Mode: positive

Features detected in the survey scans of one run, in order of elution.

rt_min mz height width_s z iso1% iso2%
6.23 241.886 1.1e1 5 - - -
6.24 128.953 4.9e1 40 - - -
6.24 558.159 3.1e1 4 - - -
6.24 158.001 1.7e1 10 - - -
6.24 154.990 1.5e1 5 - - -
6.25 145.929 1.5e1 8 - - -
6.26 110.018 2.6e1 14 - - -
6.26 139.987 1.6e1 5 - - -
6.26 316.162 1.1e1 4 - - -
6.28 156.968 1.4e1 8 - - -
6.29 207.064 8.1e0 5 - - -
6.30 161.138 2.9e1 5 - - -
6.30 806.351 2.4e1 3 - - -
6.30 394.256 1.9e1 4 - - -
6.31 399.204 5.3e1 5 - - -
6.31 431.141 5.0e1 3 - - -
6.34 669.179 5.3e1 5 - - -
6.35 100.508 1.5e1 11 - - -
6.35 169.973 1.2e1 9 - - -
6.38 778.227 4.8e1 4 - - -
6.38 556.158 3.5e1 5 - - -
6.38 659.100 1.0e1 5 - - -
6.40 832.132 2.3e1 4 - - -
6.40 979.287 2.2e1 3 - - -
6.40 743.237 1.7e1 5 - - -
6.40 110.018 1.6e1 6 - - -
6.40 130.010 8.1e0 3 - - -
6.44 159.965 1.6e1 7 - - -
6.44 112.957 1.2e1 4 - - -
6.45 729.205 4.7e1 3 - - -
6.45 111.526 1.0e1 5 - - -
6.47 158.007 1.4e1 2 - - -
6.48 186.959 5.0e1 10 - - -
6.48 139.988 1.1e1 6 - - -
6.48 130.010 7.1e0 4 - - -
6.49 159.965 1.6e1 7 - - -
6.50 128.952 6.0e1 24 - - -
6.50 145.932 9.7e0 4 - - -
6.52 130.005 1.2e1 4 - - -
6.53 158.000 2.0e1 8 - - -
